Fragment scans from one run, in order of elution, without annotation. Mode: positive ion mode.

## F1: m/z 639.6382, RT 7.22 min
88.113 / 28.69
264.269 / 8.33
369.359 / 3.23
370.357 / 8.03
436.363 / 2.58
453.128 / 2.63
509.288 / 4.89
510.204 / 3.49
534.533 / 25.07
552.532 / 2.54
566.344 / 4.42
622.317 / 46.29
622.405 / 18.68
639.637 / 100.00

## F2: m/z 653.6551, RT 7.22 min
59.063 / 0.87
102.130 / 32.30
283.254 / 1.90
397.398 / 6.74
536.523 / 18.27
556.451 / 10.63
636.493 / 8.53
653.653 / 100.00

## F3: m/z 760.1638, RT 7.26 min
184.073 / 100.00
185.076 / 3.27
369.352 / 3.43
391.213 / 4.62
492.346 / 2.22
579.535 / 7.26
631.322 / 2.07
725.548 / 2.21
741.625 / 2.20
758.385 / 2.23

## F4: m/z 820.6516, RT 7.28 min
184.073 / 12.40
762.598 / 100.00

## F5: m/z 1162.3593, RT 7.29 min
184.074 / 7.97
369.353 / 8.14
370.354 / 10.25
534.522 / 5.64
552.532 / 5.62
762.568 / 6.46
762.600 / 12.24
763.600 / 23.25
764.605 / 17.21
772.622 / 6.65
784.578 / 11.16
788.627 / 9.51
812.683 / 10.22
1162.372 / 100.00

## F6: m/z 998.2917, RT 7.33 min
281.051 / 4.56
341.020 / 3.84
355.069 / 14.06
371.100 / 17.58
429.090 / 13.94
445.118 / 13.46
503.105 / 5.35
519.136 / 2.77
579.543 / 1.61
833.631 / 1.55
945.699 / 2.88
963.255 / 10.30
980.705 / 1.85
998.285 / 100.00

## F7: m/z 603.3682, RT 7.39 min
59.067 / 12.33
88.113 / 26.00
88.125 / 11.29
89.115 / 10.10
109.102 / 2.79
235.133 / 12.30
369.334 / 10.28
369.354 / 64.22
370.355 / 100.00
543.443 / 34.29
586.430 / 6.48
586.457 / 19.43

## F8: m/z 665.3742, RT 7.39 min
159.081 / 6.10
215.142 / 20.73
233.155 / 5.34
241.064 / 6.71
259.075 / 5.58
279.110 / 5.21
315.134 / 5.13
353.188 / 5.77
361.094 / 9.82
417.157 / 12.45
511.200 / 20.04
567.261 / 100.00
623.320 / 48.56
665.372 / 59.57

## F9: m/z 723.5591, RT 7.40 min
367.334 / 9.12
368.337 / 8.72
369.352 / 7.10
370.352 / 7.10
383.329 / 1.78
384.338 / 2.43
385.350 / 1.80
580.536 / 19.45
581.537 / 14.73
582.543 / 74.22
688.576 / 1.69
705.568 / 1.61
706.573 / 1.93
723.565 / 100.00

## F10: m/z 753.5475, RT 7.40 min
135.115 / 4.41
147.117 / 4.65
161.133 / 5.13
243.211 / 4.67
349.200 / 9.35
367.200 / 22.58
368.212 / 6.17
369.351 / 99.84
370.356 / 100.00
385.204 / 60.77
700.536 / 7.95
718.553 / 13.18
735.569 / 4.93
736.558 / 17.13

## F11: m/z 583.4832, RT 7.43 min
135.114 / 3.49
161.134 / 5.25
172.137 / 8.87
203.185 / 3.21
214.143 / 3.30
215.137 / 20.87
217.194 / 5.54
233.225 / 8.04
243.214 / 4.69
369.353 / 96.58
370.350 / 10.02
483.322 / 6.61
520.476 / 5.15
583.487 / 100.00

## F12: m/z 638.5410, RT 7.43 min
161.096 / 15.33
203.106 / 16.14
283.263 / 7.68
311.294 / 11.00
369.349 / 67.97
370.352 / 8.85
371.359 / 12.78
473.400 / 30.37
490.398 / 15.30
509.184 / 26.00
529.464 / 48.54
565.244 / 17.49
621.308 / 100.00
638.542 / 12.94

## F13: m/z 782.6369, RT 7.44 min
184.073 / 50.43
264.270 / 28.10
351.216 / 12.50
369.350 / 55.56
383.369 / 16.75
397.382 / 100.00
429.374 / 10.26
509.344 / 10.07
584.582 / 10.72
602.588 / 47.26
729.584 / 11.01
747.583 / 46.83
764.633 / 97.22
765.583 / 18.50

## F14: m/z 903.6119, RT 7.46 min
217.159 / 5.99
219.175 / 48.68
362.169 / 7.26
525.280 / 6.26
564.342 / 11.54
581.347 / 10.63
632.330 / 8.67
686.386 / 5.92
742.444 / 9.29
743.448 / 19.57
799.513 / 74.07
816.634 / 6.86
850.699 / 52.44
903.622 / 100.00

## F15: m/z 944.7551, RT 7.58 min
573.490 / 4.28
575.503 / 2.99
599.495 / 2.21
615.492 / 5.06
627.457 / 5.70
631.489 / 2.29
653.469 / 2.86
787.605 / 2.18
827.634 / 4.40
873.692 / 5.74
891.704 / 21.47
909.711 / 29.42
927.710 / 5.08
944.746 / 100.00

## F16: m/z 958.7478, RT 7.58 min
165.090 / 3.14
183.102 / 16.60
369.350 / 100.00
391.285 / 5.30
551.444 / 37.93
568.472 / 43.76
573.492 / 3.13
575.498 / 16.33
577.516 / 5.93
898.654 / 3.67
905.688 / 9.53
923.693 / 18.54
941.695 / 3.08
941.728 / 2.44

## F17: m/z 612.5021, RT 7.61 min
221.083 / 9.65
281.052 / 9.94
313.274 / 17.28
314.276 / 32.23
315.279 / 17.16
338.277 / 21.35
339.278 / 17.94
355.069 / 23.16
356.071 / 17.00
357.067 / 40.82
369.349 / 100.00
397.382 / 30.72
577.512 / 85.99
612.495 / 24.94

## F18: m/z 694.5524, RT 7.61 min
291.196 / 3.43
369.350 / 27.39
383.332 / 8.15
397.294 / 11.79
421.293 / 14.21
575.504 / 32.42
579.532 / 100.00
594.477 / 3.81
659.526 / 7.13
659.566 / 2.07
663.442 / 2.21
677.527 / 10.50
677.567 / 2.20
694.559 / 85.69

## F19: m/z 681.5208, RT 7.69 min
439.204 / 2.41
440.207 / 3.17
495.265 / 6.38
496.268 / 15.64
551.328 / 5.91
552.331 / 21.47
607.389 / 4.13
608.393 / 34.38
663.454 / 2.34
664.455 / 100.00

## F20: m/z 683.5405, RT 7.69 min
369.351 / 11.14
440.211 / 3.25
441.210 / 3.95
496.271 / 6.41
497.268 / 5.83
498.269 / 6.92
552.326 / 4.77
553.335 / 7.75
554.338 / 15.17
608.387 / 4.42
609.396 / 7.52
610.400 / 24.01
665.456 / 3.41
666.463 / 100.00

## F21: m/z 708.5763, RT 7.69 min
263.234 / 2.40
369.350 / 20.50
411.312 / 14.69
435.308 / 28.25
437.326 / 2.57
495.265 / 4.87
551.319 / 3.52
575.500 / 53.61
607.380 / 5.88
663.455 / 12.79
667.230 / 3.36
667.261 / 2.24
691.538 / 2.28
708.570 / 100.00

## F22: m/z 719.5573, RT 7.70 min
161.132 / 2.31
243.206 / 2.48
315.194 / 3.79
333.205 / 5.44
351.216 / 8.81
369.353 / 60.69
370.354 / 14.93
371.357 / 6.72
372.356 / 2.07
383.332 / 2.29
684.531 / 3.81
701.543 / 6.32
702.554 / 4.66
719.557 / 100.00

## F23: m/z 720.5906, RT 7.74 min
161.133 / 2.19
299.201 / 3.90
317.212 / 2.67
367.332 / 2.64
369.352 / 100.00
370.355 / 3.18
537.427 / 2.56
575.492 / 4.07
579.533 / 4.67
667.538 / 18.05
685.554 / 7.31
720.586 / 51.32

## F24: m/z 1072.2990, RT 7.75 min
281.047 / 3.64
350.347 / 3.21
355.073 / 9.64
369.352 / 6.19
371.105 / 11.98
429.088 / 10.41
445.118 / 8.42
519.157 / 5.03
608.404 / 7.56
663.432 / 5.68
664.454 / 17.15
681.472 / 3.84
1037.242 / 10.66
1072.314 / 100.00

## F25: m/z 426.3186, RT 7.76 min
86.100 / 1.73
101.057 / 1.34
149.022 / 1.95
162.947 / 12.24
180.964 / 2.63
222.020 / 2.38
240.021 / 1.38
264.270 / 11.83
314.187 / 0.94
370.251 / 7.18
409.290 / 6.29
409.440 / 2.16
417.314 / 9.70
426.320 / 100.00

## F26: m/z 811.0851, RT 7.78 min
88.115 / 5.00
184.074 / 38.31
369.353 / 11.26
626.563 / 5.54
626.589 / 6.89
626.615 / 5.61
627.586 / 62.71
750.575 / 13.76
751.580 / 100.00
752.601 / 5.74
775.640 / 4.00
790.625 / 15.47
791.627 / 7.57
791.650 / 4.38

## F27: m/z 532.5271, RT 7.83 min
55.020 / 2.50
89.006 / 2.08
89.061 / 4.63
115.021 / 3.22
133.087 / 2.48
143.016 / 29.20
151.096 / 31.62
161.026 / 2.64
329.215 / 37.89
333.300 / 3.74
347.226 / 2.07
413.286 / 2.62
515.411 / 100.00
532.529 / 67.33

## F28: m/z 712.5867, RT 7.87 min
147.117 / 2.40
161.133 / 2.90
175.150 / 2.26
243.210 / 2.26
293.210 / 2.63
309.209 / 2.86
327.218 / 3.25
367.336 / 10.81
369.350 / 100.00
370.354 / 2.96
385.345 / 3.93
677.550 / 7.57
695.564 / 7.84
712.582 / 89.60

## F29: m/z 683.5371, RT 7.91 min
147.120 / 5.91
161.134 / 8.75
233.230 / 8.67
297.183 / 7.69
315.197 / 29.00
367.334 / 6.22
369.350 / 89.55
370.353 / 14.50
383.372 / 7.94
554.340 / 5.73
610.411 / 10.02
647.611 / 6.20
666.452 / 23.63
683.530 / 100.00

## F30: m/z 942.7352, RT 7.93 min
369.348 / 2.29
552.632 / 2.15
575.502 / 21.28
577.512 / 3.52
627.464 / 2.21
645.477 / 2.65
651.468 / 3.20
669.473 / 3.49
871.690 / 2.57
889.690 / 10.78
907.702 / 18.74
924.707 / 1.94
925.706 / 7.44
942.731 / 100.00

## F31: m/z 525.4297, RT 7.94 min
151.145 / 6.96
167.196 / 2.44
275.054 / 15.65
345.037 / 7.01
369.355 / 100.00
508.519 / 34.06
525.431 / 17.31

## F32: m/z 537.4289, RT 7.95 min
81.072 / 6.78
147.118 / 3.65
151.073 / 4.44
161.136 / 5.35
169.087 / 6.27
175.153 / 3.99
281.052 / 10.10
282.053 / 5.57
282.284 / 4.05
299.275 / 3.13
369.352 / 100.00
371.352 / 5.22
417.150 / 4.92
537.427 / 20.95

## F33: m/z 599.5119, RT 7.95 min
59.063 / 15.72
231.096 / 7.80
369.344 / 3.07
370.366 / 2.30
398.393 / 3.19
599.511 / 100.00

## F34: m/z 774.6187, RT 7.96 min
184.073 / 6.69
243.209 / 1.78
257.223 / 2.40
337.278 / 2.84
369.351 / 29.13
370.361 / 1.92
477.356 / 12.49
501.358 / 27.47
575.504 / 10.64
721.525 / 2.86
739.552 / 3.09
756.537 / 1.87
757.598 / 20.58
774.617 / 100.00

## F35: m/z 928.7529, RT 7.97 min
277.218 / 4.86
317.246 / 2.85
575.496 / 5.62
599.501 / 17.43
611.465 / 18.26
615.498 / 17.33
617.510 / 2.56
619.471 / 5.02
637.479 / 2.31
875.709 / 57.37
893.718 / 100.00
910.693 / 2.59
911.730 / 3.28
928.744 / 73.39

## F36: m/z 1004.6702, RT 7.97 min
219.176 / 4.68
365.251 / 7.45
369.352 / 4.72
494.269 / 21.69
522.336 / 4.26
550.326 / 77.44
577.515 / 5.09
603.523 / 6.25
768.485 / 20.91
786.519 / 3.80
951.714 / 7.17
951.756 / 4.71
986.660 / 18.68
1004.678 / 100.00

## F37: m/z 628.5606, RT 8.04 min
88.113 / 38.70
89.061 / 1.90
262.247 / 0.81
266.994 / 3.29
299.054 / 3.48
355.071 / 22.58
369.345 / 2.90
369.366 / 2.90
370.371 / 2.90
371.103 / 2.91
371.369 / 11.30
397.381 / 8.69
610.594 / 3.73
628.565 / 100.00

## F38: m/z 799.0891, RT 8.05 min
149.025 / 28.64
184.073 / 32.46
264.268 / 33.98
369.351 / 79.49
391.281 / 54.01
392.282 / 16.34
467.367 / 19.58
577.509 / 24.29
618.616 / 76.29
702.529 / 16.62
703.571 / 22.19
763.624 / 19.91
780.640 / 16.23
780.669 / 100.00

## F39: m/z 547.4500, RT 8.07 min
89.063 / 4.61
107.087 / 2.13
133.089 / 2.67
151.097 / 19.48
152.100 / 6.88
161.098 / 2.61
179.107 / 5.50
215.188 / 6.03
259.169 / 4.96
369.354 / 32.23
519.476 / 2.34
530.376 / 4.73
530.444 / 2.37
547.449 / 100.00

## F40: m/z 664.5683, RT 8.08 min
161.096 / 8.41
316.278 / 9.01
369.351 / 40.58
370.359 / 20.63
473.398 / 13.85
496.270 / 13.02
529.460 / 18.84
552.332 / 26.56
608.393 / 17.63
629.542 / 23.96
646.553 / 14.54
646.619 / 16.03
647.548 / 58.35
664.568 / 100.00

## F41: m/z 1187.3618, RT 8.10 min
369.343 / 9.27
727.577 / 4.59
826.647 / 5.71
827.161 / 7.35
827.655 / 4.90
833.660 / 4.92
834.165 / 14.34
834.663 / 4.92
834.689 / 4.51
835.167 / 15.59
835.199 / 4.92
835.674 / 2.46
836.166 / 10.26
1187.356 / 100.00

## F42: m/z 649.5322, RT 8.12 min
59.062 / 7.53
59.069 / 1.98
259.275 / 4.25
262.252 / 1.42
263.272 / 0.71
369.343 / 4.23
370.357 / 2.54
547.440 / 1.03
562.397 / 1.04
614.394 / 3.27
631.604 / 8.84
649.529 / 100.00

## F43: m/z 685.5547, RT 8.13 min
135.116 / 2.59
147.117 / 4.18
161.133 / 4.89
221.085 / 3.95
317.211 / 28.54
341.020 / 11.52
342.017 / 11.05
355.069 / 7.45
356.069 / 9.84
369.352 / 100.00
429.089 / 12.59
430.087 / 24.27
535.412 / 4.26
685.555 / 63.73

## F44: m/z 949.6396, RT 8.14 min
199.075 / 2.87
219.174 / 20.92
255.138 / 8.19
311.201 / 6.26
367.263 / 1.42
602.334 / 0.94
658.396 / 1.69
714.450 / 1.02
764.426 / 5.27
820.486 / 9.94
876.549 / 16.98
889.629 / 1.28
932.614 / 18.13
949.640 / 100.00

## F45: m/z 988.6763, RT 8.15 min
199.077 / 11.31
219.174 / 43.55
255.140 / 39.97
311.200 / 47.95
367.259 / 9.67
423.333 / 8.78
764.428 / 12.77
820.484 / 19.10
876.556 / 36.16
932.612 / 100.00
935.710 / 4.66
949.709 / 6.09
953.735 / 7.50
988.689 / 38.01

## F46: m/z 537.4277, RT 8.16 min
147.115 / 4.83
161.131 / 4.22
175.145 / 2.43
203.178 / 2.62
229.189 / 6.26
257.226 / 5.41
273.251 / 3.29
281.056 / 3.08
282.056 / 3.86
369.353 / 100.00
370.353 / 4.72
416.034 / 2.50
463.489 / 3.96
537.429 / 30.54

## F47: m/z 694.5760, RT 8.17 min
161.130 / 1.32
309.204 / 1.51
326.236 / 2.87
369.351 / 21.30
370.355 / 3.07
407.251 / 1.31
579.532 / 59.47
621.399 / 1.90
636.527 / 2.05
659.533 / 4.96
677.464 / 2.61
677.529 / 1.45
677.553 / 3.69
694.571 / 100.00

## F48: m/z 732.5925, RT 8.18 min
347.191 / 5.49
369.347 / 39.09
370.358 / 9.75
371.362 / 6.35
381.353 / 10.89
383.367 / 6.07
397.384 / 13.81
398.387 / 5.88
603.502 / 5.71
697.539 / 10.17
714.557 / 11.18
715.535 / 10.13
715.604 / 6.22
732.588 / 100.00

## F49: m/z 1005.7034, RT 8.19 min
219.175 / 13.18
255.138 / 11.74
311.200 / 20.36
367.262 / 2.56
369.356 / 2.45
727.558 / 3.32
764.433 / 4.79
820.485 / 6.20
876.547 / 12.54
932.608 / 24.49
952.733 / 2.85
987.763 / 2.48
988.660 / 3.67
1005.699 / 100.00

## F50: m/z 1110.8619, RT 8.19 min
299.206 / 2.99
317.210 / 31.57
335.222 / 16.22
367.334 / 21.41
369.352 / 97.31
535.418 / 12.18
667.541 / 2.15
685.554 / 72.71
702.582 / 2.33
703.564 / 91.02
719.563 / 2.35
720.588 / 100.00
1092.775 / 3.51
1110.859 / 41.85

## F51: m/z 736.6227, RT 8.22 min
147.117 / 2.74
161.133 / 3.50
243.211 / 2.73
315.195 / 2.90
333.205 / 6.62
351.216 / 14.55
369.351 / 100.00
370.354 / 2.90
383.368 / 23.39
683.569 / 6.22
701.556 / 9.73
719.558 / 22.02

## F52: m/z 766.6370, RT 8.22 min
317.209 / 4.64
335.220 / 8.14
369.352 / 23.99
383.369 / 4.43
397.383 / 57.47
467.355 / 6.66
475.370 / 4.19
493.380 / 3.17
577.515 / 13.59
581.554 / 3.16
731.587 / 3.61
731.609 / 6.02
749.613 / 3.90
766.631 / 100.00

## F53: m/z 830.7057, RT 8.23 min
184.071 / 8.75
185.074 / 1.71
264.266 / 2.36
282.280 / 2.94
369.350 / 2.04
575.501 / 3.18
650.639 / 23.44
668.653 / 72.56
795.634 / 3.74
795.691 / 2.81
812.689 / 5.43
813.618 / 1.89
813.639 / 1.89
830.697 / 100.00

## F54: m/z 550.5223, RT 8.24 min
107.050 / 10.95
108.054 / 4.63
149.060 / 26.39
150.064 / 17.20
151.065 / 4.74
167.071 / 12.76
168.073 / 9.12
169.075 / 4.36
419.353 / 5.67
420.355 / 32.67
421.359 / 60.45
476.418 / 23.33
477.421 / 100.00
533.483 / 16.03

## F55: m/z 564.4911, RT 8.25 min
123.046 / 21.68
165.056 / 95.61
183.068 / 8.61
221.119 / 15.03
435.346 / 88.67
463.419 / 2.23
491.412 / 75.34
547.472 / 12.13
547.500 / 7.28
564.494 / 100.00

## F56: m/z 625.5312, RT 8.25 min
59.063 / 12.34
208.024 / 1.20
221.082 / 1.24
221.093 / 2.48
257.117 / 21.14
356.065 / 4.73
370.354 / 9.64
625.533 / 100.00

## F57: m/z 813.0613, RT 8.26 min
184.074 / 60.13
185.078 / 4.21
264.271 / 32.79
282.278 / 5.95
369.352 / 22.48
577.515 / 10.64
614.617 / 25.24
632.630 / 29.42
650.652 / 16.94
671.609 / 11.47
777.630 / 9.87
777.665 / 4.94
794.685 / 100.00
795.640 / 5.00

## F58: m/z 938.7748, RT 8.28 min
149.024 / 15.78
149.060 / 2.64
167.033 / 4.39
167.072 / 3.50
261.149 / 2.42
279.160 / 8.11
391.283 / 100.00
408.308 / 2.95
419.353 / 26.78
475.415 / 37.43
531.477 / 6.31
548.503 / 50.49
885.712 / 2.22
903.733 / 3.65

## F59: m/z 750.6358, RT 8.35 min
161.132 / 2.30
301.217 / 5.26
319.225 / 2.66
369.352 / 18.81
383.369 / 3.92
397.383 / 100.00
565.461 / 2.55
615.514 / 2.22
669.559 / 2.66
697.590 / 19.23
715.600 / 12.45
733.579 / 2.06
750.629 / 48.39

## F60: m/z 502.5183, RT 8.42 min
88.114 / 13.81
89.062 / 8.81
107.072 / 40.36
289.279 / 10.72
303.290 / 16.27
359.205 / 10.63
369.349 / 25.81
369.369 / 7.40
440.106 / 3.92
467.381 / 13.12
485.315 / 2.06
485.347 / 19.56
485.497 / 21.88
502.521 / 100.00

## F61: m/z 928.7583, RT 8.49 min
491.369 / 2.10
575.500 / 3.75
577.516 / 10.45
589.479 / 2.56
599.502 / 5.96
601.512 / 2.52
611.466 / 2.10
613.481 / 4.44
637.477 / 4.61
769.604 / 2.15
875.709 / 26.05
893.717 / 20.00
911.729 / 6.89
928.750 / 100.00

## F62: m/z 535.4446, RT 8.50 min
95.089 / 3.12
252.265 / 4.13
253.272 / 4.46
264.267 / 27.20
265.272 / 24.51
282.288 / 3.03
283.285 / 5.73
294.280 / 3.09
295.288 / 2.75
369.347 / 12.86
398.049 / 5.59
517.447 / 5.46
517.523 / 47.99
535.449 / 100.00

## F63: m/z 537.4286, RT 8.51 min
81.072 / 3.16
151.077 / 3.09
161.129 / 2.79
257.234 / 3.33
273.255 / 2.07
281.048 / 3.16
287.279 / 2.48
369.352 / 100.00
537.424 / 11.85

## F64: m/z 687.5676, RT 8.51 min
135.117 / 2.23
147.118 / 3.07
161.133 / 3.08
243.210 / 3.60
287.272 / 2.47
301.216 / 5.41
318.214 / 2.66
319.226 / 15.50
367.336 / 2.30
369.352 / 100.00
370.355 / 4.86
371.360 / 4.14
669.561 / 7.62
687.570 / 96.09

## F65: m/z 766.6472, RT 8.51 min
88.112 / 1.01
315.306 / 0.77
369.351 / 3.93
370.355 / 1.85
397.383 / 10.19
467.374 / 21.48
493.388 / 31.08
577.519 / 17.61
605.563 / 1.51
689.580 / 0.85
713.571 / 0.72
731.591 / 1.22
749.614 / 1.01
766.652 / 100.00

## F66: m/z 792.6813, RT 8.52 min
88.113 / 14.99
265.253 / 0.54
369.349 / 0.90
491.369 / 0.55
493.387 / 25.32
495.408 / 0.52
519.405 / 7.28
577.512 / 2.48
603.533 / 6.99
775.649 / 2.07
790.119 / 0.55
792.680 / 100.00

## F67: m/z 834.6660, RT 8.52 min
154.126 / 2.65
184.070 / 4.34
348.220 / 3.25
369.349 / 9.89
444.407 / 3.27
728.538 / 3.66
776.616 / 100.00
799.687 / 2.66
817.682 / 3.32
832.011 / 2.24

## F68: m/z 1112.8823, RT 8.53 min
301.218 / 6.04
319.228 / 13.51
369.352 / 100.00
391.282 / 3.93
415.209 / 3.98
432.236 / 2.89
537.431 / 3.19
669.558 / 4.72
686.560 / 2.46
687.570 / 28.20
705.579 / 3.34
722.607 / 82.23
1095.717 / 22.29
1112.875 / 33.01

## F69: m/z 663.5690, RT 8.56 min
147.117 / 3.12
161.132 / 3.43
175.146 / 2.32
233.226 / 2.07
243.210 / 2.24
259.242 / 2.07
277.217 / 5.45
287.272 / 2.20
295.227 / 12.87
369.352 / 100.00
477.446 / 5.49
549.464 / 3.44
645.559 / 5.82
663.567 / 97.56

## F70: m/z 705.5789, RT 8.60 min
135.117 / 1.68
161.133 / 1.54
175.149 / 1.36
243.210 / 1.75
301.216 / 3.13
319.226 / 3.39
335.218 / 2.09
336.223 / 2.04
337.236 / 14.45
369.351 / 55.71
370.351 / 5.86
687.571 / 1.95
688.572 / 5.32
705.571 / 100.00

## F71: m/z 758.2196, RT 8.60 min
147.066 / 1.16
149.043 / 0.93
184.073 / 1.01
221.085 / 3.13
281.051 / 13.00
299.062 / 3.15
326.962 / 1.21
341.019 / 6.50
355.070 / 5.33
359.029 / 1.42
415.038 / 5.63
429.088 / 9.67
503.108 / 12.85
758.220 / 100.00

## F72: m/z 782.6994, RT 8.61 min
88.113 / 21.71
102.128 / 100.00
184.072 / 15.08
351.181 / 12.54
367.335 / 14.59
369.352 / 50.86
370.359 / 7.53
385.355 / 5.93
397.384 / 5.27
481.394 / 4.98
607.517 / 5.59
669.554 / 8.80
747.605 / 4.13
747.629 / 12.91

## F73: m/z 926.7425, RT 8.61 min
293.209 / 2.38
575.498 / 18.82
599.514 / 2.48
601.513 / 2.94
605.476 / 8.79
627.454 / 3.05
629.470 / 5.19
635.468 / 2.84
653.474 / 6.06
741.567 / 2.54
891.703 / 16.03
909.711 / 8.65
923.795 / 2.41
926.739 / 100.00

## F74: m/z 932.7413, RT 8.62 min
367.338 / 16.32
369.349 / 12.98
383.330 / 26.58
597.493 / 14.13
601.514 / 12.25
615.488 / 26.66
616.500 / 13.75
617.507 / 16.37
641.501 / 12.65
773.612 / 26.45
797.650 / 12.49
879.717 / 20.17
879.752 / 16.14
897.736 / 100.00

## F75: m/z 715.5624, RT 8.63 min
135.118 / 5.01
161.132 / 7.59
243.210 / 5.56
257.226 / 4.89
333.207 / 16.68
335.218 / 5.26
347.188 / 4.82
369.351 / 92.20
370.356 / 100.00
371.355 / 12.96
383.368 / 40.17
397.382 / 17.07
680.577 / 9.00
698.589 / 10.33

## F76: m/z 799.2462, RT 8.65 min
59.063 / 7.08
119.026 / 0.93
149.023 / 10.39
150.029 / 1.42
167.033 / 2.97
184.075 / 1.67
261.145 / 1.37
279.156 / 3.62
369.351 / 3.60
391.281 / 28.56
392.287 / 20.10
408.310 / 1.89
409.310 / 1.36
799.246 / 100.00

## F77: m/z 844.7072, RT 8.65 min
184.073 / 11.00
219.173 / 2.49
243.078 / 3.67
299.139 / 1.50
351.134 / 4.06
369.350 / 3.87
407.197 / 5.05
545.418 / 2.27
577.517 / 2.59
589.408 / 3.04
645.464 / 4.46
809.679 / 1.90
827.663 / 29.42
844.709 / 100.00

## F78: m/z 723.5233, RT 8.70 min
147.117 / 3.19
161.133 / 3.43
301.217 / 3.87
302.220 / 2.71
319.227 / 4.88
320.230 / 3.63
337.237 / 3.23
338.240 / 2.25
369.352 / 78.52
370.355 / 100.00
670.562 / 5.17
688.572 / 13.72
706.582 / 10.86
723.529 / 9.94

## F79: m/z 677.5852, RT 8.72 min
123.129 / 3.38
135.111 / 3.48
147.115 / 1.85
149.134 / 1.86
219.201 / 2.00
247.245 / 5.32
295.228 / 10.46
367.335 / 1.95
369.351 / 29.03
383.325 / 1.99
383.366 / 25.44
579.533 / 3.26
659.611 / 2.61
677.582 / 100.00

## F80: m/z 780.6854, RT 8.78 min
100.112 / 1.93
102.129 / 17.35
319.241 / 0.67
351.183 / 1.68
352.195 / 1.01
369.194 / 1.12
369.349 / 2.93
479.375 / 1.38
507.409 / 0.73
605.543 / 1.00
745.572 / 0.98
745.620 / 2.15
763.627 / 0.66
780.683 / 100.00

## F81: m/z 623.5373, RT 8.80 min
147.115 / 3.62
149.136 / 6.02
151.154 / 4.47
161.135 / 3.76
189.161 / 4.17
215.177 / 2.66
217.198 / 2.23
229.206 / 2.75
233.224 / 3.47
247.240 / 2.86
257.223 / 2.91
369.351 / 100.00
563.493 / 10.06
623.536 / 66.46

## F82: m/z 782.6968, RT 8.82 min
60.084 / 0.80
88.114 / 1.61
102.129 / 23.28
103.086 / 0.61
103.132 / 1.73
184.074 / 2.79
369.347 / 3.16
397.386 / 3.01
509.419 / 0.54
782.698 / 100.00

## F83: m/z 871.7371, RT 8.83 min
184.073 / 23.67
277.217 / 42.11
313.280 / 7.26
351.255 / 17.31
370.358 / 7.90
577.517 / 88.60
589.478 / 46.97
615.498 / 100.00
784.609 / 22.99
836.693 / 8.91
853.715 / 29.99
853.750 / 26.99
854.693 / 26.35
854.729 / 6.00

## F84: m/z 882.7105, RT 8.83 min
369.348 / 6.90
553.522 / 7.00
573.498 / 7.13
575.498 / 16.66
585.463 / 8.00
590.492 / 12.46
591.496 / 6.43
609.453 / 11.60
611.468 / 13.72
847.727 / 9.15
865.656 / 11.95
865.695 / 31.84
865.743 / 10.01
882.704 / 100.00

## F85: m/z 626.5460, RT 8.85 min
175.149 / 3.74
217.217 / 2.08
229.190 / 7.48
241.179 / 16.67
247.249 / 2.22
257.226 / 4.53
259.244 / 5.68
287.290 / 4.79
369.352 / 100.00
371.400 / 2.72
397.372 / 8.44
609.519 / 16.55
609.578 / 8.72
626.546 / 7.95

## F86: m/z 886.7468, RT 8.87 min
259.205 / 2.33
571.472 / 4.23
573.490 / 7.48
575.503 / 7.39
595.472 / 12.27
597.487 / 2.70
833.698 / 3.16
851.712 / 100.00
886.743 / 54.49

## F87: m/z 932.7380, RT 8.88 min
277.216 / 6.40
369.354 / 5.22
491.370 / 11.95
493.386 / 4.37
579.530 / 5.74
603.534 / 44.43
613.486 / 13.71
615.497 / 85.97
617.513 / 10.11
641.509 / 4.59
773.628 / 51.05
879.744 / 24.73
897.752 / 100.00
915.708 / 12.39

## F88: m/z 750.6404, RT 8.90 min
88.113 / 2.50
147.116 / 2.43
161.131 / 2.21
301.215 / 4.30
319.226 / 7.83
369.350 / 11.25
370.353 / 3.20
383.364 / 2.08
397.381 / 100.00
633.627 / 2.54
697.590 / 2.51
701.545 / 3.01
715.598 / 14.79
733.611 / 2.55

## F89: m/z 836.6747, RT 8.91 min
243.207 / 6.08
261.222 / 17.19
317.210 / 9.27
369.350 / 100.00
523.470 / 32.12
545.453 / 31.99
573.487 / 33.71
685.554 / 13.42
703.574 / 5.88
783.687 / 6.21
801.642 / 12.89
801.693 / 99.63
819.635 / 5.25
819.705 / 5.59

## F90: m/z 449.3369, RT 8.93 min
59.064 / 100.00
449.338 / 89.01

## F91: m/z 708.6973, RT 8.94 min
59.063 / 12.26
264.269 / 1.10
367.333 / 2.20
368.341 / 4.12
369.347 / 4.64
370.348 / 0.76
371.358 / 1.04
381.355 / 1.47
409.327 / 1.48
437.360 / 0.72
603.539 / 0.72
632.629 / 4.16
632.653 / 1.17
708.693 / 100.00

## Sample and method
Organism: Rattus norvegicus
Run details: time: 52 weeks of diet; method: reversed phase LC-QTOF; feeding state: Fast; genotype: high capacity runner; treatment: caloric restriction 40%; material: plasma
Project: Metabolomics Workbench ST000758 - GNPS - Effects of caloric restriction in HCR/LCR rats
Accession: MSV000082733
